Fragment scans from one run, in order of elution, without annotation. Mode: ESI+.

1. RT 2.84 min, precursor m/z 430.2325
229.1602=1.00
136.0805=0.33
110.0766=0.29
70.0715=0.22
201.1269=0.21
155.0851=0.19
213.1263=0.18
120.0846=0.18
273.1386=0.16
187.1119=0.16

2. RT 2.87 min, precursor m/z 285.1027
214.1005=1.00
285.1016=0.79
159.0960=0.51
84.0869=0.35
86.1015=0.35
171.0941=0.35
186.1069=0.32
116.0754=0.30
110.0761=0.27
260.1040=0.25

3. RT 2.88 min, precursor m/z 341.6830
110.0765=1.00
86.1018=0.27
162.0602=0.20
324.1339=0.14
306.1211=0.12
253.0963=0.10
252.1125=0.08
221.1068=0.08
267.1130=0.08
207.0919=0.07

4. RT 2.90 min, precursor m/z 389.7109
120.0854=1.00
162.0603=0.43
86.1020=0.28
136.0806=0.25
159.0950=0.25
130.0918=0.20
129.1078=0.20
84.0874=0.18
157.1012=0.17
110.0757=0.16

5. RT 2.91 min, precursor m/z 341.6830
110.0764=1.00
86.1022=0.21
324.1333=0.13
306.1230=0.10
162.0601=0.09
221.1068=0.09
207.0909=0.08
252.1127=0.07
253.0969=0.07
288.1124=0.06

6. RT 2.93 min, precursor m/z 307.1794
70.0714=1.00
112.0922=0.79
137.0640=0.33
170.1022=0.22
128.0758=0.19
307.1803=0.17
203.0362=0.16
84.0864=0.13
264.2103=0.13
86.1030=0.11

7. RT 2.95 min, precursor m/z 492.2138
230.0805=1.00
202.0863=0.68
86.1025=0.37
184.0765=0.32
185.0596=0.30
201.1270=0.27
343.1655=0.22
143.0487=0.17
263.1468=0.13
150.0623=0.12

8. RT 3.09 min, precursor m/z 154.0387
129.0615=1.00
146.0638=0.57
128.0551=0.56
132.0500=0.43
130.0680=0.21
144.0494=0.17
104.0553=0.11
133.0521=0.11
102.0510=0.08
105.0527=0.08

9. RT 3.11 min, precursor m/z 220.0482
146.0649=1.00
202.0200=0.32
128.0544=0.31
184.0122=0.20
107.0546=0.18
204.0363=0.11
147.0679=0.09
132.0493=0.09
156.0603=0.08
117.0617=0.08

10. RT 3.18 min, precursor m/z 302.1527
159.0962=1.00
132.0857=0.32
170.0642=0.15
130.0697=0.12
144.0851=0.09
160.1002=0.09
114.0601=0.07
231.1230=0.07
142.0697=0.07
116.0757=0.07

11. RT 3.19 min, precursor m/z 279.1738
120.0860=1.00
159.0957=0.29
170.0641=0.20
132.0855=0.15
130.0697=0.12
130.0911=0.11
84.0875=0.11
86.1021=0.09
121.0899=0.08
146.0640=0.07

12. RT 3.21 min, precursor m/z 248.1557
225.0947=1.00
155.1227=0.62
112.1169=0.23
107.0543=0.18
210.0709=0.15
226.0979=0.15
84.0868=0.13
131.0541=0.11
113.0759=0.11
91.0593=0.09

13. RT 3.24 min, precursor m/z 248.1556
225.0947=1.00
155.1225=0.58
112.1172=0.23
210.0714=0.16
226.0974=0.13
84.0866=0.13
107.0544=0.13
113.0758=0.13
131.0543=0.13
120.0620=0.10

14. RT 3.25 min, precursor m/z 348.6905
110.0761=1.00
187.1491=0.83
86.1024=0.44
120.0855=0.41
84.0870=0.23
142.1273=0.22
156.0795=0.20
324.1323=0.19
107.0550=0.17
143.1231=0.16

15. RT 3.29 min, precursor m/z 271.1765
107.0543=1.00
155.1221=0.52
150.0720=0.52
191.0740=0.39
112.1172=0.36
163.0802=0.22
84.0865=0.19
165.0953=0.18
135.0483=0.15
121.0689=0.12

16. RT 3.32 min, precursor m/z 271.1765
107.0546=1.00
155.1226=0.52
150.0718=0.49
191.0744=0.41
112.1173=0.40
84.0864=0.19
135.0496=0.18
163.0800=0.17
165.0971=0.17
113.0762=0.12

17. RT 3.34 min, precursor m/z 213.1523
135.1216=1.00
93.0754=0.25
79.0600=0.17
133.1071=0.16
107.0901=0.15
91.0595=0.11
136.1242=0.09
195.0951=0.08
84.9657=0.07
83.0544=0.06

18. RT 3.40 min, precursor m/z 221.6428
162.0597=1.00
107.0546=0.71
144.0495=0.18
206.1223=0.16
134.0651=0.13
163.0621=0.08
116.0546=0.08
148.0444=0.06
108.0572=0.05
121.0706=0.03

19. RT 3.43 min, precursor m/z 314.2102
172.1123=1.00
314.2105=1.00
84.0614=0.11
154.1021=0.09
173.1154=0.07
86.1024=0.06
296.2011=0.03
157.1389=0.02
179.0754=0.02
226.1585=0.02

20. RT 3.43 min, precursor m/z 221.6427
162.0599=1.00
107.0545=0.73
144.0502=0.19
206.1221=0.17
134.0641=0.12
116.0546=0.09
163.0621=0.07
148.0429=0.06
108.0569=0.05
105.0504=0.04

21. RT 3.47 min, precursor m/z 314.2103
172.1127=1.00
314.2095=0.99
120.0855=0.36
245.1391=0.33
86.1026=0.12
84.0613=0.10
110.0768=0.10
179.0738=0.10
154.1036=0.09
121.0888=0.09

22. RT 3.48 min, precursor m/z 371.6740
110.0764=1.00
217.1370=0.85
153.0705=0.49
120.0858=0.46
245.1322=0.31
86.1024=0.25
70.0713=0.22
181.0649=0.18
171.0269=0.18
139.0538=0.14

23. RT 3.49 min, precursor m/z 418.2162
159.0966=1.00
170.0650=0.56
130.0698=0.46
132.0851=0.44
86.1032=0.32
187.1484=0.21
195.0800=0.19
142.0692=0.18
289.1418=0.18
177.1054=0.18

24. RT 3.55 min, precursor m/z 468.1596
468.1584=1.00
206.1216=0.84
455.2558=0.36
236.1318=0.34
250.1472=0.16
137.0650=0.12
177.0587=0.09
277.1940=0.09
147.0488=0.09
294.2213=0.09

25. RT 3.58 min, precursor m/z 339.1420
120.0857=1.00
245.1097=0.51
116.0745=0.46
254.1128=0.41
121.0896=0.37
190.0411=0.29
86.1004=0.28
251.1071=0.27
319.0999=0.24
208.0400=0.23

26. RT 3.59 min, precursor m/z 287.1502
287.1500=1.00
215.1295=0.65
108.0489=0.07
216.1331=0.05
110.0765=0.03
92.0560=0.02
158.0660=0.02
120.0858=0.02
156.0171=0.02
285.0988=0.02

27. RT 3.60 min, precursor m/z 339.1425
120.0859=1.00
245.1097=0.67
254.1137=0.59
172.0332=0.50
228.1064=0.47
116.0753=0.37
251.1082=0.34
121.0887=0.34
86.1029=0.31
260.1127=0.29

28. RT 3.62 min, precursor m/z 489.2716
199.1475=1.00
120.0856=0.42
227.1427=0.40
116.0755=0.28
263.1418=0.27
171.1545=0.20
200.1511=0.19
145.0644=0.18
98.1018=0.17
86.1023=0.13

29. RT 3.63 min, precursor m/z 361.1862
289.1646=1.00
361.1864=0.71
290.1680=0.14
120.0858=0.06
159.0972=0.04
137.0637=0.04
303.1781=0.03
86.1025=0.03
130.0706=0.03
136.0802=0.03

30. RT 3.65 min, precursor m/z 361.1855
289.1652=1.00
361.1852=0.67
290.1715=0.12
86.1023=0.07
110.0767=0.07
120.0862=0.06
147.1199=0.04
130.0689=0.04
136.0818=0.04
146.0643=0.03

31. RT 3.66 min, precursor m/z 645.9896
244.1320=1.00
147.0800=0.40
185.1693=0.32
86.1020=0.27
229.1568=0.19
169.1384=0.17
213.1643=0.15
215.1434=0.15
187.1496=0.14
70.0723=0.14

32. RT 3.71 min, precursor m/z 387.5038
110.0758=1.00
120.0852=0.64
217.1370=0.43
86.1021=0.35
288.0670=0.30
260.0740=0.24
385.2186=0.21
245.1325=0.18
242.0618=0.17
70.0713=0.17

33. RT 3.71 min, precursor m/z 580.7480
110.0767=1.00
176.0953=0.26
217.1377=0.19
154.0658=0.15
120.0858=0.14
289.1807=0.14
86.1015=0.14
401.1514=0.13
263.1396=0.13
288.0681=0.12

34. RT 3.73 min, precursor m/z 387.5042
180.1062=1.00
110.0765=0.92
120.0857=0.55
86.1023=0.32
217.1371=0.32
288.0688=0.28
385.2229=0.22
260.0743=0.21
124.0811=0.20
181.1047=0.16

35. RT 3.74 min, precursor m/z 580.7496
110.0764=1.00
176.0965=0.45
289.1785=0.25
120.0859=0.21
263.1416=0.21
245.1325=0.19
217.1366=0.18
317.1733=0.17
86.1015=0.16
116.0757=0.13

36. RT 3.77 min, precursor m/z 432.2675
228.0669=1.00
136.0800=0.17
86.1028=0.14
159.0959=0.11
273.1255=0.11
229.0685=0.09
120.0853=0.07
274.1257=0.07
147.1195=0.06
110.0762=0.05

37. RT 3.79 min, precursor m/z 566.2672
159.0963=1.00
130.0698=0.97
235.1221=0.40
233.1537=0.32
331.1523=0.31
212.1056=0.25
234.1395=0.21
132.1066=0.18
110.0769=0.18
160.0995=0.13

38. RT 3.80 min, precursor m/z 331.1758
259.1551=1.00
331.1767=0.90
269.1943=0.12
287.2040=0.11
260.1591=0.07
251.1844=0.07
241.1995=0.07
211.1526=0.05
259.2079=0.04
137.1019=0.04

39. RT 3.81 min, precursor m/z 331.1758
259.1555=1.00
331.1766=0.90
269.1938=0.17
287.2020=0.10
260.1601=0.08
251.1817=0.07
137.1021=0.06
211.1511=0.05
145.1061=0.04
259.2059=0.04

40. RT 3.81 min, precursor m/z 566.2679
159.0968=1.00
130.0704=0.79
331.1548=0.30
235.1227=0.27
234.1383=0.23
110.0762=0.22
233.1533=0.22
212.1069=0.16
132.1075=0.16
484.3058=0.15

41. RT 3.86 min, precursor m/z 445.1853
445.1851=1.00
377.2182=0.44
86.1023=0.44
136.0815=0.31
206.1223=0.31
120.0859=0.29
173.1326=0.27
185.1699=0.13
159.0981=0.13
295.2072=0.12

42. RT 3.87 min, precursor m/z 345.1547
273.1343=1.00
345.1551=0.84
287.1494=0.12
327.1026=0.11
86.1026=0.11
299.1070=0.09
274.1331=0.09
120.0851=0.08
173.1339=0.08
116.0752=0.08

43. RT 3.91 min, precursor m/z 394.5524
86.1023=1.00
120.0857=0.83
159.0963=0.58
377.2825=0.48
234.1533=0.38
201.1282=0.36
110.0778=0.26
359.2717=0.26
199.1837=0.24
342.2439=0.22

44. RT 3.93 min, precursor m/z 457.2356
206.1214=1.00
229.1586=0.55
309.1839=0.40
126.0965=0.37
144.1066=0.27
86.1026=0.26
251.1413=0.25
107.0542=0.20
143.1222=0.19
207.1239=0.17

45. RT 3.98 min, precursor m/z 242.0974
137.0643=1.00
197.0162=0.40
179.0056=0.30
215.0257=0.27
122.0406=0.17
160.9954=0.16
229.0898=0.13
211.0798=0.08
138.0677=0.07
94.0463=0.07

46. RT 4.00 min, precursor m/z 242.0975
137.0640=1.00
197.0166=0.43
179.0063=0.34
215.0258=0.27
160.9957=0.24
122.0415=0.21
138.0688=0.12
229.0900=0.09
211.0312=0.08
150.0719=0.07

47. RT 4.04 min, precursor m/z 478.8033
120.0862=1.00
110.0768=0.76
223.1580=0.60
251.1544=0.56
187.1487=0.52
130.0550=0.51
464.3198=0.46
86.1026=0.42
147.1192=0.40
116.0765=0.34

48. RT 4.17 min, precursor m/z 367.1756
367.1772=1.00
365.1960=0.10
135.1197=0.06
269.1075=0.06
152.1477=0.06
133.1093=0.06
110.0742=0.06
235.1334=0.06
81.0766=0.05
121.1070=0.05

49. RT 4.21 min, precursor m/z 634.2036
536.2369=1.00
537.2404=0.34
534.2200=0.12
538.2369=0.09
554.2478=0.08
535.2280=0.04
518.2288=0.03
555.2522=0.03
522.2496=0.03
539.2411=0.02

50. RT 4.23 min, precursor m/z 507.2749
507.2771=1.00
382.2616=0.53
435.2606=0.31
126.0267=0.21
214.1667=0.21
213.1624=0.20
221.1571=0.18
120.0852=0.14
383.2643=0.12
203.1486=0.10

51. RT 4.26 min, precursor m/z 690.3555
199.1842=1.00
227.1791=0.56
86.1027=0.31
120.0864=0.29
195.0921=0.15
536.2401=0.15
200.1868=0.13
552.2088=0.12
404.1941=0.11
110.0764=0.11

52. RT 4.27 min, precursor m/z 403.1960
331.1753=1.00
403.1962=0.82
332.1800=0.17
345.1905=0.11
273.1707=0.09
273.1280=0.03
346.1912=0.03
357.1602=0.03
348.2906=0.02
333.1843=0.02

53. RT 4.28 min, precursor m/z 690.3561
199.1847=1.00
86.1027=0.53
536.2317=0.49
227.1796=0.46
541.3007=0.45
120.0856=0.33
534.2010=0.33
251.1808=0.31
426.2410=0.30
552.2152=0.30

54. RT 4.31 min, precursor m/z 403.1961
331.1737=1.00
403.1953=0.96
332.1783=0.24
345.1910=0.15
273.1681=0.12
120.0871=0.06
93.0742=0.05
209.1107=0.05
274.1740=0.05
146.0630=0.04

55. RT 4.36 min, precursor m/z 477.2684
477.2680=1.00
405.2477=0.81
406.2516=0.19
351.1860=0.19
369.1977=0.12
451.1664=0.07
352.1893=0.05
333.1758=0.05
85.0348=0.05
271.1263=0.04

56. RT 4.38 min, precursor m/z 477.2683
477.2689=1.00
405.2478=0.79
406.2516=0.17
351.1870=0.15
369.1960=0.08
85.0345=0.04
352.1898=0.04
333.1770=0.03
126.0284=0.03
433.1613=0.03

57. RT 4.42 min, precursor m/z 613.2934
365.1494=1.00
613.3007=0.97
462.2686=0.89
463.2713=0.52
536.2357=0.51
343.1677=0.45
210.0785=0.39
484.2510=0.37
136.0806=0.36
366.1540=0.34

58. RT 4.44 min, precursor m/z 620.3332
206.1217=1.00
277.1945=0.79
454.2711=0.78
472.2829=0.67
520.2703=0.33
502.2601=0.31
455.2699=0.28
148.0087=0.27
484.2505=0.27
373.1780=0.27

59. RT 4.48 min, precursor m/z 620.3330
373.1782=1.00
520.2704=0.82
484.2518=0.76
502.2602=0.73
148.0083=0.73
466.2332=0.70
250.1108=0.63
206.1208=0.55
464.2210=0.51
465.2271=0.51

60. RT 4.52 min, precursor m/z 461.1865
461.1890=1.00
130.0549=0.82
148.0654=0.61
84.0507=0.28
304.1940=0.25
120.0861=0.23
137.0657=0.20
373.1471=0.18
102.0605=0.18
277.2199=0.18

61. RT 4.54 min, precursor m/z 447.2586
375.2376=1.00
447.2589=0.90
376.2421=0.23
124.0812=0.07
110.0760=0.06
134.0317=0.05
445.2589=0.04
140.1101=0.04
293.2146=0.04
156.0813=0.03

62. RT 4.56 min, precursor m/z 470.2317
345.1466=1.00
346.1496=0.19
468.3098=0.13
351.1871=0.11
369.1973=0.07
156.0824=0.06
110.0763=0.05
247.0905=0.05
347.1545=0.04
349.1671=0.04

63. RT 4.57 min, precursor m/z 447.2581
375.2376=1.00
447.2592=0.96
376.2409=0.22
351.1883=0.08
124.0807=0.06
110.0764=0.05
369.1988=0.05
377.2426=0.04
445.2585=0.04
140.1127=0.03

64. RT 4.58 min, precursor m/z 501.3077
245.1682=1.00
217.1736=0.52
273.1632=0.50
98.1020=0.26
246.1720=0.16
116.0757=0.16
134.1009=0.14
132.0859=0.12
274.1656=0.12
229.1585=0.11

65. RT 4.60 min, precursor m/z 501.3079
245.1683=1.00
217.1736=0.56
273.1627=0.49
98.1017=0.32
246.1724=0.21
116.0759=0.20
134.1003=0.16
274.1661=0.13
132.0856=0.11
229.1596=0.09

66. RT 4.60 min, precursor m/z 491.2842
491.2834=1.00
419.2635=0.80
420.2684=0.17
369.1970=0.15
233.1682=0.14
351.1865=0.13
120.0862=0.06
261.1644=0.05
387.2096=0.05
247.0886=0.04

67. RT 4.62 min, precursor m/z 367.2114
367.2106=1.00
126.0256=0.07
180.1065=0.07
107.0911=0.06
365.2302=0.06
183.1233=0.05
135.0863=0.05
195.1217=0.05
95.0919=0.05
120.0824=0.05

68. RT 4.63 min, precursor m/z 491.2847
491.2843=1.00
419.2634=0.72
420.2678=0.17
351.1854=0.08
233.1689=0.07
369.1966=0.06
261.1631=0.04
120.0862=0.04
489.3140=0.03
421.2668=0.03

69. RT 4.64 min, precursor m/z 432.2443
229.0593=1.00
228.0508=0.95
293.2170=0.26
240.1098=0.25
414.2314=0.22
162.1166=0.20
351.1869=0.17
137.0644=0.17
160.0482=0.17
146.0326=0.16

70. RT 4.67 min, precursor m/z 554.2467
554.2478=1.00
148.0083=0.25
498.2139=0.09
551.3552=0.09
536.2393=0.07
373.2031=0.07
144.1055=0.05
396.1853=0.05
288.1979=0.05
453.3015=0.04

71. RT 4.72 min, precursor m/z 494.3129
312.1993=1.00
330.2088=0.67
287.1669=0.56
491.2809=0.41
258.1891=0.39
245.1577=0.39
313.1852=0.37
376.2140=0.32
419.2643=0.31
165.0598=0.26

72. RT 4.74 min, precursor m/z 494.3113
312.1985=1.00
330.2088=0.62
287.1666=0.39
313.1910=0.36
376.2143=0.34
258.1895=0.31
245.1560=0.29
412.2858=0.18
134.0637=0.17
491.2873=0.17

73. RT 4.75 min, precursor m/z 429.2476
429.2521=1.00
427.2662=0.58
337.2027=0.26
414.2323=0.21
385.1931=0.18
146.0327=0.16
216.1080=0.16
139.1180=0.15
137.0645=0.15
159.1211=0.13

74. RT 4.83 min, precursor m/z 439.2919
131.0753=1.00
123.0494=0.35
277.1834=0.29
103.0802=0.23
85.0337=0.15
137.0650=0.15
249.1869=0.12
439.2874=0.12
379.2160=0.11
144.1077=0.08

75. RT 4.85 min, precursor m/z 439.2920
131.0746=1.00
137.0639=0.93
103.0812=0.29
308.0700=0.26
123.0500=0.24
277.1834=0.22
351.0915=0.19
371.2101=0.12
437.2562=0.10
439.2904=0.10

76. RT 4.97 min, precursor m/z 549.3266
549.3279=1.00
477.3074=0.39
547.3622=0.20
478.3120=0.08
455.3157=0.04
546.3477=0.03
381.3220=0.03
430.3057=0.02
529.3524=0.02
491.3218=0.02

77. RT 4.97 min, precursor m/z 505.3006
505.3009=1.00
433.2804=0.24
447.2942=0.13
503.3011=0.11
434.2831=0.06
147.1225=0.04
448.3011=0.04
161.1375=0.03
149.1043=0.03
502.3350=0.03

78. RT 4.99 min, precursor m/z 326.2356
324.2349=1.00
86.1021=0.29
133.1057=0.26
132.1077=0.25
93.0760=0.19
177.1316=0.19
149.1364=0.14
159.1219=0.13
107.0902=0.13
135.1212=0.11

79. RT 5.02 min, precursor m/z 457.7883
389.2532=1.00
455.2634=0.18
363.2140=0.16
355.2647=0.15
149.1017=0.12
387.2371=0.11
447.2428=0.10
159.1223=0.09
371.2143=0.09
131.0755=0.08

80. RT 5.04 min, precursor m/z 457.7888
389.2542=1.00
455.2632=0.52
363.2170=0.36
149.1007=0.23
456.2672=0.16
371.2133=0.14
355.2640=0.13
351.1859=0.13
364.2199=0.12
447.2410=0.11

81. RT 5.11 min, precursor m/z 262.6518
223.1209=1.00
214.1160=0.69
232.1268=0.69
241.1308=0.25
131.0908=0.22
199.0686=0.21
182.0994=0.20
105.0741=0.19
173.0957=0.19
193.0406=0.19

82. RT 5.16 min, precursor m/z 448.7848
447.2447=1.00
429.2343=0.24
355.2660=0.21
159.1218=0.10
446.2816=0.09
430.2379=0.08
356.2692=0.08
411.2219=0.06
373.2749=0.05
437.2780=0.05

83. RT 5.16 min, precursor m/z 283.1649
224.1288=1.00
215.1242=0.73
206.1192=0.35
233.1344=0.30
95.0912=0.17
196.0989=0.17
200.1179=0.16
159.1217=0.16
105.0752=0.15
203.1061=0.13

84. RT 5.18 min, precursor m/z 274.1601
215.1234=1.00
224.1290=0.96
206.1190=0.45
233.1338=0.36
196.0987=0.34
200.1188=0.26
133.1056=0.22
95.0896=0.21
203.1047=0.21
203.0639=0.19

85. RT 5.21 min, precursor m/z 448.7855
447.2437=1.00
429.2355=0.30
355.2661=0.27
159.1212=0.14
124.0798=0.13
411.2250=0.11
446.2791=0.10
161.1374=0.10
430.2346=0.10
253.1952=0.07

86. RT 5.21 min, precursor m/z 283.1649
224.1291=1.00
215.1234=0.71
206.1183=0.40
233.1337=0.24
159.1215=0.21
133.1058=0.14
196.0997=0.14
95.0906=0.13
187.1080=0.11
105.0749=0.11

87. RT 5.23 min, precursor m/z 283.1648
224.1285=1.00
215.1242=0.73
233.1332=0.35
206.1188=0.34
159.1216=0.24
200.1190=0.19
105.0748=0.18
196.0977=0.17
95.0909=0.14
145.1071=0.14

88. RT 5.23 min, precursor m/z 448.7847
447.2442=1.00
355.2672=0.26
429.2337=0.24
159.1210=0.17
145.1069=0.10
430.2355=0.09
161.1369=0.09
446.2709=0.09
135.1229=0.08
411.2229=0.08

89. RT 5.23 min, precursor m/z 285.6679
224.1286=1.00
215.1233=0.71
233.1332=0.33
206.1187=0.33
159.1220=0.17
196.0989=0.13
105.0753=0.12
95.0911=0.11
200.1183=0.11
197.1109=0.10

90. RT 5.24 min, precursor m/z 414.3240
414.3241=1.00
85.0343=0.61
387.2082=0.20
95.0912=0.12
144.1065=0.12
133.1074=0.10
161.1379=0.10
119.0923=0.09
149.1393=0.08
147.1197=0.08

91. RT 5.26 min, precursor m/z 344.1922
239.1494=1.00
222.1888=0.41
187.0400=0.29
95.0909=0.19
240.1523=0.12
121.1056=0.11
139.0259=0.11
344.1910=0.08
155.1496=0.08
107.0939=0.07

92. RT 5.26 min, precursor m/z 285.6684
224.1290=1.00
215.1239=0.72
206.1198=0.37
233.1334=0.34
159.1209=0.22
95.0910=0.13
269.1117=0.11
196.0971=0.11
200.1180=0.11
105.0751=0.11

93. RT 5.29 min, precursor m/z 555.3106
555.3113=1.00
130.0545=0.22
189.1679=0.16
144.1056=0.14
333.2084=0.13
85.0342=0.10
553.2935=0.09
122.0317=0.08
119.0895=0.08
133.1065=0.08

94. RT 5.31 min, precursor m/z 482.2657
335.1924=1.00
353.2022=0.72
176.1107=0.51
289.1944=0.44
317.1814=0.24
188.1474=0.18
158.1008=0.17
336.1946=0.16
245.1686=0.11
354.2060=0.11

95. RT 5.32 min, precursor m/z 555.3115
555.3107=1.00
333.2089=0.19
553.2943=0.14
130.0554=0.13
85.0341=0.12
144.1065=0.10
277.0937=0.09
119.0910=0.08
189.1696=0.07
203.1813=0.07

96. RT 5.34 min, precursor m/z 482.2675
335.1930=1.00
353.2032=0.67
317.1824=0.23
176.1122=0.21
336.1970=0.16
289.1942=0.16
354.2049=0.13
241.1589=0.10
188.1484=0.08
158.1011=0.07

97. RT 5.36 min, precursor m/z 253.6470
224.1276=1.00
215.1228=0.36
170.0823=0.32
206.1196=0.31
169.0744=0.31
97.9732=0.30
145.1072=0.28
105.0753=0.27
159.1214=0.26
133.1057=0.25

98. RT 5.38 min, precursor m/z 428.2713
355.2660=1.00
356.2692=0.24
373.2764=0.18
411.2236=0.13
247.1723=0.08
213.1678=0.07
147.1212=0.07
159.1212=0.06
85.0343=0.06
245.1575=0.06

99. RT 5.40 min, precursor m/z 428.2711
355.2662=1.00
356.2689=0.27
411.2236=0.13
373.2766=0.10
245.1577=0.07
213.1674=0.07
159.1213=0.06
147.1215=0.06
199.1519=0.05
247.1730=0.05

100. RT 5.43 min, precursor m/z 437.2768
355.2663=1.00
335.1923=0.70
353.2020=0.57
267.2113=0.42
204.1789=0.41
409.1823=0.33
276.1991=0.28
317.1864=0.26
427.1956=0.25
356.2665=0.20

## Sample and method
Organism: Mus musculus
Instrument: impact
Run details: latitude and longitude as deposited: 32.84 N, 117.26 W; method: LC-MS C18 positive ESI, maXis Impact; extract: 50% methanol; time: day 10 post-infection; infection phase: post; health: healthy; material: feces; treatment: uninfected control
Keywords: Chagas, fecal, Trypanosoma cruzi
